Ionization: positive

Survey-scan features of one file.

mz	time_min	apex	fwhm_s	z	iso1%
647.603	16.44	7.7e1	10	-	-
834.614	16.44	6.8e1	5	-	-
696.603	16.44	6.4e1	5	-	-
853.538	16.44	5.2e1	5	-	-
763.538	16.44	4.4e1	5	-	-
689.645	16.44	4.3e1	4	-	-
450.385	16.45	1.0e2	4	-	-
475.381	16.45	8.5e1	13	-	-
515.416	16.45	7.9e1	9	-	-
637.504	16.45	5.5e1	4	-	-
434.359	16.45	5.4e1	10	-	-
804.596	16.45	4.2e1	3	-	-
428.405	16.45	3.3e1	5	-	-
438.375	16.46	1.4e2	23	-	-
517.426	16.46	1.0e2	18	-	-
617.555	16.46	9.2e1	8	-	-
450.393	16.46	8.9e1	4	-	-
635.606	16.46	8.5e1	6	-	-
453.397	16.46	7.5e1	8	-	-
541.426	16.46	6.7e1	11	-	-
809.513	16.46	6.4e1	6	-	-
651.626	16.46	6.3e1	6	-	-
728.568	16.46	6.0e1	4	-	-
474.389	16.46	5.8e1	10	-	-
500.389	16.46	5.5e1	7	-	-
352.299	16.46	4.9e1	11	-	-
544.457	16.46	1.2e2	8	-	-
391.283	16.46	1.1e2	12	-	-
102.085	16.46	7.6e1	3	-	-
765.500	16.46	6.8e1	9	-	-
759.580	16.46	5.9e1	5	-	-
381.320	16.46	5.0e1	5	-	-
528.532	16.46	4.3e1	9	-	-
365.284	16.46	3.8e1	4	-	-
413.270	16.46	3.8e1	4	-	-
749.518	16.47	1.3e2	8	1	61
626.530	16.47	1.1e2	5	-	-
477.399	16.47	9.4e1	6	-	-
672.606	16.47	8.5e1	7	-	-
649.610	16.47	8.0e1	8	-	-
726.620	16.47	7.7e1	5	-	-
540.422	16.47	7.3e1	4	-	-
802.600	16.47	6.1e1	7	-	-
385.286	16.47	3.8e1	5	-	-
720.702	16.47	3.6e1	6	-	-
531.421	16.48	1.3e2	5	-	-
607.578	16.48	1.1e2	8	-	-
459.341	16.48	9.3e1	9	-	-
597.592	16.48	6.6e1	5	-	-
630.464	16.48	6.4e1	6	-	-
394.333	16.48	6.3e1	5	-	-
646.606	16.49	1.4e2	5	-	-
603.539	16.49	9.9e1	4	-	-
758.579	16.49	7.7e1	13	-	-
470.451	16.49	6.7e1	16	-	-
313.231	16.49	5.9e1	8	-	-
707.484	16.49	5.8e1	11	-	-
381.312	16.49	5.3e1	17	-	-
759.569	16.49	5.1e1	3	-	-
591.536	16.50	1.4e2	15	-	-
705.491	16.50	1.4e2	7	-	-
424.359	16.50	1.2e2	9	-	-
493.429	16.50	9.5e1	5	-	-
437.370	16.50	9.3e1	9	-	-
443.330	16.50	7.3e1	3	-	-
715.573	16.50	6.9e1	8	-	-
681.590	16.50	6.7e1	5	-	-
649.618	16.50	6.5e1	5	-	-
704.682	16.50	6.1e1	8	-	-
420.348	16.50	5.2e1	10	-	-
284.290	16.50	4.2e1	5	-	-
369.310	16.50	3.8e1	7	-	-
497.466	16.51	8.6e1	7	-	-
685.560	16.51	8.0e1	5	-	-
513.505	16.51	5.0e1	5	-	-
142.099	16.51	3.3e1	7	-	-
492.432	16.52	1.2e2	10	-	-
676.628	16.52	1.0e2	5	-	-
569.572	16.52	6.9e1	10	-	-
393.307	16.52	6.0e1	6	-	-
716.527	16.52	5.7e1	9	-	-
363.282	16.52	4.8e1	5	-	-
472.372	16.52	4.4e1	4	-	-
322.290	16.52	3.7e1	7	-	-
438.377	16.52	1.4e2	19	-	-
542.430	16.52	1.3e2	9	-	-
661.479	16.52	1.3e2	11	-	-
557.443	16.52	1.1e2	13	-	-
465.396	16.52	1.1e2	28	-	-
559.468	16.52	1.0e2	3	-	-
659.515	16.52	9.4e1	12	-	-
699.587	16.52	7.7e1	4	-	-
706.502	16.52	7.2e1	3	-	-
597.487	16.52	7.0e1	3	-	-
454.430	16.52	6.0e1	5	-	-
765.487	16.52	6.0e1	4	-	-
677.640	16.52	5.7e1	4	-	-
760.566	16.52	5.0e1	5	-	-
506.451	16.53	1.3e2	2	-	-
544.466	16.53	1.0e2	6	-	-
473.359	16.53	9.2e1	3	-	-
712.598	16.53	8.5e1	6	-	-
641.516	16.53	8.3e1	4	-	-
555.543	16.53	7.5e1	4	-	-
747.558	16.53	6.9e1	13	1	67
408.345	16.53	6.1e1	5	-	-
421.343	16.53	6.0e1	7	-	-
355.290	16.53	5.3e1	8	-	-
663.647	16.53	5.2e1	5	-	-
702.679	16.53	4.6e1	5	-	-
674.480	16.53	3.6e1	6	-	-
774.567	16.53	3.3e1	4	-	-
670.562	16.54	1.4e2	15	-	-
491.407	16.54	1.2e2	10	-	-
660.621	16.54	1.1e2	6	-	-
567.546	16.54	1.1e2	10	-	-
513.400	16.54	1.0e2	4	-	-
631.567	16.54	9.9e1	4	-	-
735.443	16.54	9.6e1	5	-	-
698.593	16.54	9.5e1	7	-	-
617.564	16.54	7.9e1	8	-	-
924.238	16.54	6.7e1	9	1	83
584.484	16.55	1.2e2	8	-	-
598.509	16.55	1.2e2	6	-	-
449.366	16.55	9.4e1	15	-	-
709.556	16.55	6.8e1	4	-	-
484.476	16.55	6.2e1	6	-	-
429.306	16.55	6.2e1	12	-	-
667.534	16.55	5.3e1	4	-	-
718.687	16.55	4.9e1	4	-	-
667.672	16.55	3.5e1	4	-	-
464.398	16.56	1.0e2	4	-	-
518.453	16.56	9.9e1	5	-	-
714.573	16.56	9.8e1	4	-	-
504.428	16.56	9.8e1	7	-	-
585.469	16.56	9.3e1	5	-	-
443.322	16.56	8.5e1	6	-	-
394.338	16.56	7.1e1	5	-	-
446.342	16.56	6.0e1	4	-	-
500.406	16.56	5.6e1	4	-	-
789.595	16.56	5.3e1	7	-	-
688.493	16.56	5.2e1	11	-	-
610.597	16.57	1.2e2	4	-	-
645.546	16.57	1.1e2	6	-	-
489.399	16.57	8.5e1	8	-	-
502.417	16.57	7.7e1	7	-	-
710.624	16.57	5.7e1	4	-	-
433.337	16.57	5.3e1	10	-	-
365.290	16.57	3.3e1	4	-	-
671.548	16.57	9.4e1	4	-	-
652.651	16.57	8.5e1	14	-	-
425.363	16.57	7.4e1	9	-	-
422.352	16.57	6.7e1	5	-	-
669.554	16.57	6.4e1	5	-	-
471.362	16.57	6.0e1	4	-	-
686.633	16.57	5.6e1	2	-	-
579.534	16.58	1.4e2	3	-	-
626.525	16.58	1.3e2	8	-	-
702.523	16.58	1.2e2	15	-	-
601.492	16.58	1.2e2	7	-	-
595.568	16.58	1.1e2	5	-	-
587.482	16.58	1.1e2	5	-	-
493.433	16.58	9.3e1	5	-	-
367.300	16.58	6.4e1	7	-	-
411.354	16.58	6.0e1	4	-	-
345.241	16.58	4.2e1	4	-	-
621.585	16.59	1.1e2	17	-	-
477.398	16.59	9.5e1	19	-	-
501.392	16.59	7.2e1	4	-	-
651.506	16.59	5.8e1	6	-	-
654.187	16.59	5.6e1	10	-	-
707.459	16.59	4.1e1	5	-	-
752.638	16.59	3.7e1	4	-	-
644.583	16.60	1.3e2	14	-	-
582.473	16.60	1.2e2	8	-	-
517.419	16.60	1.1e2	5	-	-
623.597	16.60	8.9e1	4	-	-
658.606	16.60	8.8e1	9	-	-
499.389	16.60	8.2e1	9	-	-
611.505	16.60	7.1e1	8	-	-
462.386	16.60	7.0e1	14	-	-
541.533	16.60	6.8e1	7	-	-
724.608	16.60	6.5e1	3	-	-
368.299	16.60	5.9e1	7	-	-
584.589	16.60	4.4e1	4	-	-
530.430	16.61	1.3e2	12	-	-
455.379	16.61	1.2e2	4	-	-
451.382	16.61	9.9e1	15	-	-
635.605	16.61	8.2e1	6	-	-
597.490	16.61	6.2e1	5	-	-
760.548	16.61	4.1e1	4	-	-
531.419	16.62	1.3e2	6	-	-
619.571	16.62	1.2e2	25	-	-
509.455	16.62	1.1e2	7	-	-
557.443	16.62	9.1e1	3	-	-
459.333	16.62	9.0e1	4	-	-
671.556	16.62	7.9e1	5	-	-
399.302	16.62	7.0e1	4	-	-
691.646	16.62	5.4e1	3	-	-
702.668	16.62	5.4e1	8	-	-
